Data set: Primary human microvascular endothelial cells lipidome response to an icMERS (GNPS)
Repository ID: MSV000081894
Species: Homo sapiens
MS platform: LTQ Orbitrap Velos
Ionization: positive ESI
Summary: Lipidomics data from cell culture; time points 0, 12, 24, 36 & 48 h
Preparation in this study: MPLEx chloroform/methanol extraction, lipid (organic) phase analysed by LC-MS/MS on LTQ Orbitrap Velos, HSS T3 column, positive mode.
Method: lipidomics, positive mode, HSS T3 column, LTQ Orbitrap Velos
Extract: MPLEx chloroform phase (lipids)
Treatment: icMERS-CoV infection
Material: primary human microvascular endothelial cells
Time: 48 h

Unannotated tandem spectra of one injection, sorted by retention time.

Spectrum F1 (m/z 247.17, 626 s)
107.0794	17
125.1109	7
135.1587	7
149.1001	15
163.1229	10
177.1100	46
191.1422	69
203.1877	8
219.1334	10
229.1731	100

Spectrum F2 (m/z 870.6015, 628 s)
339.9671	35
479.3564	36
496.1204	87
685.7222	100
708.4601	15
809.0208	20
812.6917	17
835.5635	19
852.4889	53
853.4538	97

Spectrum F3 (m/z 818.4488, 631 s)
101.0590	9
111.0434	32
129.0540	35
183.1007	38
201.1113	100
255.1581	20
311.1475	7
329.1579	12
383.2047	7
401.2153	25

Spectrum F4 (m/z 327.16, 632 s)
149.0590	5
205.0850	36
281.1157	4
309.1470	100
327.1625	3

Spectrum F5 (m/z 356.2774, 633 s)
227.1460	100
234.1206	4
300.2386	6
320.3029	4
321.3035	7
339.2701	72

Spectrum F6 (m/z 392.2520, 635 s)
207.1119	6
308.1952	100
374.2419	41
392.2523	20

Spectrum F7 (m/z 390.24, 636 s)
223.0854	4
306.1973	100
307.1620	18
362.2339	5
372.2472	4

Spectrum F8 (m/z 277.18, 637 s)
149.0459	7
151.1150	3
155.1051	14
165.1521	9
193.1729	5
221.1112	100
231.2076	5
233.1518	4
249.1994	7
259.2048	26

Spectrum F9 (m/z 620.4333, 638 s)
121.0642	19
133.0852	100
134.0885	24
165.0900	32
177.1112	25
233.1888	29
234.1918	26
277.2148	51
278.2180	52
565.2081	23

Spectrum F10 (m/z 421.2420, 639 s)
235.1181	3
281.2438	4
291.1927	37
375.2496	15
376.2577	100

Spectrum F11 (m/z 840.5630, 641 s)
121.0640	25
131.0696	10
133.0851	100
147.0797	24
149.0952	9
165.0902	22
177.1112	23
233.1886	82
259.2043	9
277.2147	96

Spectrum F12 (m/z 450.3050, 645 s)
387.3130	6
390.3210	6
392.2770	100
393.4774	7
394.2766	11
404.3803	10
405.3572	8
431.4428	9
432.3664	75
433.3033	33

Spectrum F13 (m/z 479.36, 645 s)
102.1271	16
149.0594	10
227.1061	15
228.1097	10
252.1947	15
267.2418	17
308.1952	33
367.2678	40
374.2408	29
392.2526	100

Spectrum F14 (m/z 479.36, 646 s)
366.2879	4
367.3392	11
392.2270	100
392.9548	4
419.2215	5
421.3908	7
434.3532	4
460.4626	5
461.3443	26
462.2511	9

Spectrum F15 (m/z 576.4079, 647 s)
121.0641	28
133.0854	100
134.0887	20
165.0905	35
166.0939	17
177.1115	27
233.1893	30
234.1926	32
277.2152	50
278.2184	71

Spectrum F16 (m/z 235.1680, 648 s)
97.1005	7
135.0798	11
137.0591	7
151.0747	18
161.0954	8
165.0903	37
175.1110	8
179.1059	14
217.1579	10
235.1684	100

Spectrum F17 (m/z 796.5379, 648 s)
121.0642	22
131.0698	11
133.0853	100
147.0799	20
149.0954	9
165.0904	22
177.1114	24
233.1890	70
259.2046	10
277.2151	90

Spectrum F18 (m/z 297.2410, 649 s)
95.0848	43
109.1005	100
121.1005	49
123.1162	46
135.1162	28
137.0955	68
139.1110	26
149.1318	50
151.1473	26
279.2303	87

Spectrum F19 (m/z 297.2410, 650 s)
165.1405	4
233.2267	10
251.2350	12
261.2287	10
279.2566	100
280.2401	5

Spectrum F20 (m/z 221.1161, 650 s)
137.0592	4
151.0747	5
165.0538	27
165.0906	4
175.1110	4
179.1059	19
193.1214	7
203.1059	4
203.1419	3
221.1164	100

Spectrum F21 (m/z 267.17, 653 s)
98.9993	8
155.0774	20
209.2137	7
211.0552	100
231.2134	10
249.1905	24

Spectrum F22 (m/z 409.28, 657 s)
287.2114	7
321.3254	6
335.3323	5
349.3770	7
351.3654	5
353.2426	5
363.2883	13
373.3509	6
391.3513	100
392.2775	13

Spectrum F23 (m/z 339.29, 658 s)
149.0779	4
151.1391	8
217.0980	29
275.2783	6
283.1603	28
285.2495	4
293.2320	8
303.2905	11
321.2903	100
322.2975	4

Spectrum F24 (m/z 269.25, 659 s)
109.1403	25
123.1145	28
127.1190	28
137.1559	15
191.2096	12
213.1508	11
223.1390	11
227.1627	10
233.2563	82
251.2070	100

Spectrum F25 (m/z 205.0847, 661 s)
121.1222	6
135.1376	21
149.0322	100
163.1350	8
177.1447	4

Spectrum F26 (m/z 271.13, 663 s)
89.1073	41
133.1016	34
165.0957	100
177.1108	39
209.1218	39
215.2388	35
227.1513	23
235.2160	19
243.2456	26
253.2300	95

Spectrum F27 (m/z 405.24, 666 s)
169.1327	7
170.1407	31
219.1243	3
291.1929	13
303.1799	100
321.1905	8
375.2497	58

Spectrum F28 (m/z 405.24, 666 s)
169.1897	4
170.1632	12
303.1974	100
375.2804	83
387.3058	7

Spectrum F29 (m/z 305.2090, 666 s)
109.1004	16
121.1004	18
123.1161	85
127.0745	16
137.1317	17
149.0590	42
165.1266	21
183.1372	27
287.1988	17
305.2091	100

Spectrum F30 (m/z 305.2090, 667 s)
123.1277	39
127.0620	8
137.1628	8
149.1588	13
165.1091	26
183.1448	71
245.3007	8
259.3094	10
269.2196	15
287.2096	100

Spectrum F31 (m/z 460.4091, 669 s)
140.1009	10
321.2691	30
348.2858	100
349.2991	4
442.3022	10
443.2682	9

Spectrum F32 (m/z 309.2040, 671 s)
115.0646	10
161.0935	5
193.1575	6
221.1426	78
231.2122	4
253.1478	100
263.2278	10
273.2454	7
277.1637	60
291.2386	33

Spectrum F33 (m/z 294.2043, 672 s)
221.1287	69
276.1666	28
277.1483	100

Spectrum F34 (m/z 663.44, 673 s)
551.3748	6
603.4383	59
607.3996	34
646.3676	100
647.1124	3
654.9886	4

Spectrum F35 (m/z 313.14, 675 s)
135.0483	33
149.1051	18
191.1308	100
205.0477	36
239.0793	9
257.1405	20
277.1989	13
284.3096	19
285.2333	12
295.2264	40

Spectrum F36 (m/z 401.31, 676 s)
201.0886	5
265.0878	4
299.1860	6
300.1936	13
301.1564	24
341.2762	3
345.2017	5
369.2140	4
383.2430	23
384.2527	100

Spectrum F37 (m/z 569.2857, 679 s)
135.0434	30
265.1420	16
285.1489	57
325.1396	59
327.2251	28
486.3124	14
497.1860	14
551.4295	15
560.2505	100
560.9679	31

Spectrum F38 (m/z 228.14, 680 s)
95.0849	1
109.1006	1
175.1480	1
193.1578	1
200.1059	1
210.1844	1
228.1372	100

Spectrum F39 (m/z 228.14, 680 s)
97.0666	7
133.0763	9
134.1297	7
140.1248	11
166.2101	39
170.1489	6
184.1598	7
193.1935	100
210.2071	41
211.1934	99

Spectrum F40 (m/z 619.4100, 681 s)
121.0640	28
133.0852	100
149.0225	57
165.0902	39
177.1110	27
193.0485	49
209.1160	18
233.1888	42
277.2147	100
341.0641	15

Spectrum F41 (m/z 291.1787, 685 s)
133.1629	9
149.0815	11
151.0779	50
169.1364	32
179.0217	15
229.2605	7
235.0441	55
245.1754	8
249.1738	6
273.1857	100

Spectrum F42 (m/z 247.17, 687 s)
107.0764	19
149.0670	16
163.1201	13
177.1026	60
189.1231	11
191.1164	82
203.1161	10
219.1014	11
229.1628	100
247.1706	20

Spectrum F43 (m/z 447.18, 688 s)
219.1137	25
233.0924	23
251.0889	22
289.2242	16
309.3334	17
341.1422	100
355.1424	18
429.3453	49
430.3488	30
438.2699	32

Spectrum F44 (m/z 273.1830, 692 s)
149.0581	7
151.1223	3
189.1445	5
203.1761	5
215.1253	3
217.1241	11
229.2341	3
231.2316	4
255.1867	100

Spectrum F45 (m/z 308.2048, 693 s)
207.1004	31
224.1974	23
250.2236	8
252.1393	13
263.2784	8
272.1985	16
273.2525	13
280.2532	9
290.1649	82
291.2575	100

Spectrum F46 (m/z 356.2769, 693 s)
227.1000	100
234.1609	5
300.1687	3
320.2779	7
321.2564	7
339.2167	66

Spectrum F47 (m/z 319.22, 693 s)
149.0591	6
167.0669	4
179.0669	7
221.1500	100
249.1447	33
291.2278	4
319.2227	30

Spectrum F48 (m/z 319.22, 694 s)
137.1335	5
149.0749	6
197.1339	21
207.0750	5
221.1443	29
249.1525	100
263.1357	22
273.1732	5
291.2935	7
301.1953	47

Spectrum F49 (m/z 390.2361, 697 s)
223.1233	4
306.1882	100
307.1470	16
362.2788	5

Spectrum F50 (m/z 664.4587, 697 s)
121.0642	20
133.0853	100
134.0886	20
147.0798	14
165.0904	22
177.1114	25
233.1889	36
234.1924	29
277.2151	54
278.2182	56

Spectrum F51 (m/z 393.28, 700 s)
119.0842	6
123.0792	7
149.0592	23
271.1321	6
307.1826	22
308.1904	39
309.2000	100
333.2398	9
337.0224	21
375.2458	70

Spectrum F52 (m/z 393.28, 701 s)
308.1714	8
309.2762	11
374.2463	9
375.3135	83
376.2809	100

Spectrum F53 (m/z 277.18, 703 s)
149.0885	26
151.0690	13
155.1171	38
165.0933	39
209.1567	15
219.1243	22
221.1349	54
231.2153	17
233.1422	25
259.1469	100

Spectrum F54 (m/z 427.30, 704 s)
121.0641	63
133.0853	77
147.0798	11
165.0903	83
177.1112	14
209.1162	38
227.1268	11
233.1888	30
277.2149	49
315.1786	100

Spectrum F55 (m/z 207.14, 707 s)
57.0375	11
133.0862	9
135.1538	16
137.0879	41
147.1641	8
149.1820	23
151.1331	59
165.1688	24
179.1629	15
189.1932	100

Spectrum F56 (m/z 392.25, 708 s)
306.1791	17
307.1829	63
308.1858	100
309.1707	6
364.2499	5
374.2419	27

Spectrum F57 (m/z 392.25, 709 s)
290.2356	4
306.2625	7
307.2387	23
308.2277	29
374.2646	100
374.9971	4

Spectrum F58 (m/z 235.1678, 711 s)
97.1005	8
137.0591	7
151.0747	18
161.0954	7
165.0903	30
179.1059	13
193.1214	6
207.1735	6
217.1578	10
235.1678	100

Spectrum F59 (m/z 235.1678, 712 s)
83.1007	18
97.1023	39
137.1426	14
151.0745	50
161.1079	14
165.0909	100
179.1144	58
193.0927	28
207.1494	29
217.1406	97

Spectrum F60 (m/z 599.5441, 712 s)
140.1178	6
348.2873	6
460.4084	61
487.4081	100
581.4792	12

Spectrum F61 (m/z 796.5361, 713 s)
121.0641	34
133.0853	63
135.0795	6
147.0798	33
149.0954	13
163.1109	7
165.0903	20
177.1111	10
233.1888	100
277.2149	60

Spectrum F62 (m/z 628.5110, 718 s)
474.4368	5
489.4008	28
490.3932	4
515.4749	6
516.4675	100
517.4351	15
610.6216	5
611.4813	5

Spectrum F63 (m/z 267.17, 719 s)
99.0187	9
155.0416	19
209.2040	6
211.0946	100
231.1906	8
249.2362	19

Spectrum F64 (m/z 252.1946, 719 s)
97.1001	21
109.1005	19
121.1007	17
123.1157	25
135.1159	14
225.0914	15
234.1216	26
234.1948	23
234.2189	30
252.1945	100

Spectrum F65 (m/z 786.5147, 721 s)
227.1655	24
768.9423	11
769.5709	100

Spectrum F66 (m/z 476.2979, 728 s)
173.1532	4
191.1013	100
235.2030	5
309.1357	15
403.2609	3
420.2361	5
441.3271	4
458.4540	17
459.2538	73

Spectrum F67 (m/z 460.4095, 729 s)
140.1337	12
321.3227	28
347.3373	6
348.3112	100
349.3191	7
443.3028	3

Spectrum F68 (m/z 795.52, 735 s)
121.0641	18
131.0697	12
133.0852	100
147.0798	18
149.0954	9
165.0902	22
177.1112	24
233.1888	57
259.2044	11
277.2148	90

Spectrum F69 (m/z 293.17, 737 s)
109.1056	100
127.0675	65
149.0437	56
167.0889	11
209.1145	8
219.1458	8
237.0772	66
247.1971	10
257.2533	11
275.1951	97

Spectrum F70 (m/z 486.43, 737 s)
116.1062	2
133.0851	2
140.1426	8
235.0953	13
347.2919	3
374.3006	4
383.1107	12
401.1212	21
469.1833	31
486.4254	100

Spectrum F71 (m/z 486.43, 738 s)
347.3033	5
360.2088	4
374.3124	17
399.2785	4
441.3980	4
468.4473	10
469.1995	100

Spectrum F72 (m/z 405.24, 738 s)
135.0660	4
155.1172	5
169.1329	22
170.1407	75
219.1361	5
265.2261	9
291.1931	32
303.1801	100
321.1906	10
375.2498	65

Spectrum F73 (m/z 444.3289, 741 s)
121.0640	33
133.0852	52
165.0902	50
177.1111	9
209.1162	25
227.1261	7
233.1887	16
277.2148	28
315.1784	100
427.3029	10

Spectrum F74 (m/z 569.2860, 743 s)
135.0805	42
265.0988	25
283.1677	11
285.1533	74
325.1992	86
327.2169	37
486.3146	10
497.0846	13
560.2335	100
561.0035	20

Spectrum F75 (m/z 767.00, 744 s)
103.0383	46
121.0642	37
133.0853	100
147.0798	24
165.0902	23
177.1114	22
233.1890	13
247.2046	67
277.2149	14
291.2307	50

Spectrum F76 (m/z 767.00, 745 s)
291.2333	5
309.0695	4
353.0013	5
695.1881	6
736.4750	13
737.1119	6
748.7558	8
749.6119	100
750.5753	21
758.2135	48

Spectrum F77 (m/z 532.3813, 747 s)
121.0640	30
133.0852	100
134.0885	26
165.0901	42
177.1112	28
233.1886	25
234.1922	32
277.2147	44
278.2179	70
404.2340	31

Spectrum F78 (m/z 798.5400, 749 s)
133.0851	100
134.0884	24
177.1111	30
227.1993	28
233.1887	26
234.1922	19
277.2148	45
278.2179	39
279.2211	17
798.5446	14

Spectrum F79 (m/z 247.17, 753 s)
107.1269	34
135.1724	16
149.1109	22
151.1175	11
163.1546	26
177.1805	37
191.1263	100
201.1511	11
219.1706	17
229.1657	94

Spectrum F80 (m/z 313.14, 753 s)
107.0484	4
135.0797	38
149.0590	23
163.1109	15
191.1057	100
215.1421	4
270.2770	3
284.2933	32
285.2967	14
313.1413	9

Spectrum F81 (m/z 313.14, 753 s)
91.0449	10
135.0661	35
149.0410	19
191.0952	100
205.0670	41
238.9905	9
257.0891	10
284.2903	24
285.2713	16
295.2235	32

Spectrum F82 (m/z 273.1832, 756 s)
135.1670	5
149.0569	8
163.1331	4
177.2201	4
189.1974	5
203.1148	5
217.1514	12
231.1269	4
245.1992	6
255.1823	100

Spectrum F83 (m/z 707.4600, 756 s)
121.0641	16
131.0696	12
133.0853	100
147.0798	13
165.0903	28
177.1113	33
209.1163	12
233.1889	43
277.2149	95
321.2410	12

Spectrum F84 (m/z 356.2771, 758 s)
227.0726	100
234.1398	3
320.2567	5
321.2691	6
339.2353	70

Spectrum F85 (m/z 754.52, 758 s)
133.0852	100
134.0885	25
165.0903	15
177.1113	29
227.1995	29
233.1889	25
234.1922	20
277.2151	44
278.2180	42
279.2211	19

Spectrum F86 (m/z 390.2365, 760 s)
223.0943	4
306.2329	100
307.1524	19
362.2570	5

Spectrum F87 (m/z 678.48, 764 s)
606.9977	6
648.3145	14
661.4366	100
670.0558	44

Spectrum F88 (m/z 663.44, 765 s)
121.0641	18
133.0852	100
165.0902	28
177.1112	32
209.1161	14
233.1888	39
277.2148	85
321.2406	14
495.2632	20
551.3271	16

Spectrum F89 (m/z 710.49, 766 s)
121.0641	14
133.0852	100
134.0885	33
165.0900	16
177.1111	27
233.1890	22
234.1926	18
277.2148	43
278.2181	40
279.2215	24

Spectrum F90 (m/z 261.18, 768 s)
135.0778	12
149.1116	20
163.1363	14
177.1165	29
187.1778	10
191.1284	64
201.1442	10
203.2558	14
205.0303	22
243.1959	100

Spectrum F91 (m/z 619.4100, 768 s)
121.0641	12
133.0852	100
165.0902	29
177.1112	40
209.1162	19
233.1887	23
277.2148	85
321.2409	26
447.2563	57
559.3812	82

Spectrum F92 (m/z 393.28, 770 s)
135.0789	8
149.0590	22
239.1955	8
290.2443	8
307.1824	41
308.1845	65
309.1868	82
335.3017	11
337.0216	100
375.2450	23

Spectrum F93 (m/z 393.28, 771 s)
261.1644	8
291.2858	4
307.2453	4
308.2389	12
309.2530	17
335.4174	3
337.0484	6
374.4529	6
375.3206	100
376.3105	92

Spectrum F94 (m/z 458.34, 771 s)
103.0382	25
121.0641	32
133.0852	54
165.0902	51
177.1112	13
209.1162	26
247.2044	17
291.2305	29
315.1784	100
441.3188	11

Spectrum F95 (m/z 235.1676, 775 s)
97.1004	5
137.0590	7
151.0746	18
161.0952	6
165.0903	24
179.1058	12
193.1214	6
207.1734	5
217.1578	9
235.1679	100

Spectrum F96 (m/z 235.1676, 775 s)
83.1145	18
97.1311	31
137.0535	23
151.0822	58
165.0711	77
179.1195	57
189.1761	16
193.1273	26
207.1695	25
217.1208	100

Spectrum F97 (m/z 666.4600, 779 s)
121.0641	19
133.0852	100
134.0885	30
165.0902	22
177.1112	24
233.1888	34
234.1922	29
277.2150	47
278.2180	50
279.2212	32

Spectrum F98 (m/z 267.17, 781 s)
98.9779	8
155.0081	22
209.2484	6
211.0745	100
231.2084	6
249.1742	17

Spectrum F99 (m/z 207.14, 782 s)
119.1088	14
121.1252	12
133.1089	16
137.0616	31
149.1260	45
151.1094	40
163.1865	31
165.1825	18
179.1647	21
189.1772	100

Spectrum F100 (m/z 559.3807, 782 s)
121.0641	70
133.0852	63
147.0798	31
149.0954	10
163.1107	6
165.0902	34
177.1109	9
177.1262	7
233.1887	100
277.2148	61
